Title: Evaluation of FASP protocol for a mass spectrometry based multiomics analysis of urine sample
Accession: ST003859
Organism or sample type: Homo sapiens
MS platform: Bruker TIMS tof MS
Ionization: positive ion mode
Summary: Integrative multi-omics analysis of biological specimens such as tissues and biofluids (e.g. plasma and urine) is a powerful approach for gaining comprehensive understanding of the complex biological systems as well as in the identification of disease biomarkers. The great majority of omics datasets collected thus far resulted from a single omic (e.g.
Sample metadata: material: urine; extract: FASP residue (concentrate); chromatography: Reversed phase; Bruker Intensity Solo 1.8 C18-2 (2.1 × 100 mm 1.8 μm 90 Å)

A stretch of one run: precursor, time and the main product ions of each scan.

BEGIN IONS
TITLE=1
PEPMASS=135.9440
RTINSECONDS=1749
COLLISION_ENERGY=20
53.9415 100
104.5118 100
END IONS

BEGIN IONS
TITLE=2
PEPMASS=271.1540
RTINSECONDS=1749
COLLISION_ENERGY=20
47.0379 70
69.0769 30
71.0859 100
72.0514 43
121.0620 65
210.9847 61
254.2501 63
END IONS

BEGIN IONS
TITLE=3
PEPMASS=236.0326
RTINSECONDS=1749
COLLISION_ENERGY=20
49.6951 25
55.9347 100
159.9750 25
END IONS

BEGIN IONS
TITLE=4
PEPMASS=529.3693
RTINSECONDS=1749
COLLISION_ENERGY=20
143.0214 23
220.0079 23
240.8723 72
270.8342 23
319.9026 100
403.2201 49
438.8388 23
470.1561 90
526.7455 23
END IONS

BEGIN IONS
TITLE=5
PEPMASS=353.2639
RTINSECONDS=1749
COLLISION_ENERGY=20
43.0529 64
44.0142 100
45.0325 88
121.0639 64
221.9559 48
236.2815 14
351.1394 14
END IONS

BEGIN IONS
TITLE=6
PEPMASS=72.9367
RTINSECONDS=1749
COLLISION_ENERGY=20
55.9338 100
60.8322 26
END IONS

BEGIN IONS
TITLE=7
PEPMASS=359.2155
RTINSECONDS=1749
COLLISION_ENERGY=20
45.0325 87
221.0120 59
274.8117 70
301.1266 100
END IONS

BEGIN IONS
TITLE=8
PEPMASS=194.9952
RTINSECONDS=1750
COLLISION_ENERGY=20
72.9373 100
154.8501 19
END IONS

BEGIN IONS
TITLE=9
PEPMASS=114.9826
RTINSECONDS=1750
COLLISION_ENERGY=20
55.9347 72
57.6074 100
81.2886 50
108.9903 50
END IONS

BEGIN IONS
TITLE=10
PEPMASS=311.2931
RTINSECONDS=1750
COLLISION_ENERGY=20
42.6268 20
61.0383 100
200.9277 20
232.9612 71
END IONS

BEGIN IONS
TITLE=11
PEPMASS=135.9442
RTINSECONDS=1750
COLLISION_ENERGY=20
71.9286 100
END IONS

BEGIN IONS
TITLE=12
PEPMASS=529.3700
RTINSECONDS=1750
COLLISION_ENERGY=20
133.0840 93
165.0907 83
206.2132 22
249.9178 78
304.7834 80
315.1776 100
END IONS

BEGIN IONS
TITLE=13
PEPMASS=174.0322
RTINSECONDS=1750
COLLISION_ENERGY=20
41.0409 100
END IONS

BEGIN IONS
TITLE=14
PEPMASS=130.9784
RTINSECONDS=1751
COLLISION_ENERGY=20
50.0137 72
52.4718 18
54.2791 18
56.9634 100
59.9333 18
91.6580 18
END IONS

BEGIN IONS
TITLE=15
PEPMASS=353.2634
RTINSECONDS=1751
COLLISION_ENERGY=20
43.0558 63
45.0334 93
57.0810 32
57.9332 38
71.0842 25
79.9536 13
90.9475 99
121.9009 13
244.9890 18
258.8925 74
265.0150 13
276.8945 91
282.9088 60
353.2676 100
END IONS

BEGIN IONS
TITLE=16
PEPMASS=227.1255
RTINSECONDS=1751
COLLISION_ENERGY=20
41.7529 28
42.8055 28
61.0359 28
138.1945 28
149.0132 28
202.9809 100
215.5685 28
END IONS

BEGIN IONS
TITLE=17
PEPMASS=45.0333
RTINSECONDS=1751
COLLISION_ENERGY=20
45.0341 100
END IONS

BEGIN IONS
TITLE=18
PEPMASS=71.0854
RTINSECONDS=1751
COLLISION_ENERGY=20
55.9340 100
END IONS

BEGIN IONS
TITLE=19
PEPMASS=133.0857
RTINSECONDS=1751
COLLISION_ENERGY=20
45.8460 100
71.2041 100
96.4962 100
128.0022 100
END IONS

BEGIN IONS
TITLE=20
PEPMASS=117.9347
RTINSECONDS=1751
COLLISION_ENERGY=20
43.1621 26
56.1688 26
56.9432 100
95.8058 26
END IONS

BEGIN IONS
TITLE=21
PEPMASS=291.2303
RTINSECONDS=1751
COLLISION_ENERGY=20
55.9345 84
131.8340 18
145.9993 100
163.0752 18
END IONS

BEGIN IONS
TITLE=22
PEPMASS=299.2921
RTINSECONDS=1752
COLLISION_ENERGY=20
56.5937 26
89.0572 100
112.6568 26
176.7875 26
278.3401 26
END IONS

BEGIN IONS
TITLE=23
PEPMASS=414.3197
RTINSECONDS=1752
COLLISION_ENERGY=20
45.0342 91
168.0419 16
175.8233 16
248.8436 62
329.3088 100
336.8979 25
351.1775 60
355.2210 65
END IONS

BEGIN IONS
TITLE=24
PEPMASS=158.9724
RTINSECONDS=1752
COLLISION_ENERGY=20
56.9427 100
71.9388 23
80.5308 14
80.7566 14
87.5726 14
115.6982 14
END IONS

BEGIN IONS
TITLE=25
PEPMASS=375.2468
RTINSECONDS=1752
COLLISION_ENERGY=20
264.7694 7
265.8747 52
280.8842 7
293.1309 13
329.2081 18
365.6651 7
375.2472 100
END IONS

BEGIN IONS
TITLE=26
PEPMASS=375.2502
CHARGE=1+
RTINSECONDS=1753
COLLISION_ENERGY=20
222.2143 26
230.1037 5
283.8421 5
375.2488 100
END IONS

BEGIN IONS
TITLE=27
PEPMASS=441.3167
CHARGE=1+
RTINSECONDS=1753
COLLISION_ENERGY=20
41.0420 100
45.0334 78
118.0804 52
227.1284 86
294.9896 80
350.3858 14
441.3183 68
END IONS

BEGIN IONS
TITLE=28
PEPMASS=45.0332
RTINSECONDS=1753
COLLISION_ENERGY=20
40.5681 100
40.9907 100
END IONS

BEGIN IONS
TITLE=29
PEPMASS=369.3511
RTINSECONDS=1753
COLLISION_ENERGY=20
67.0531 80
81.0677 77
105.0681 68
121.0637 100
165.0881 77
228.1285 43
339.8281 16
369.3500 82
END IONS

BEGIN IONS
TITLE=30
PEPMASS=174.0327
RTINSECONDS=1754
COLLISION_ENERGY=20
61.3260 100
93.9412 100
END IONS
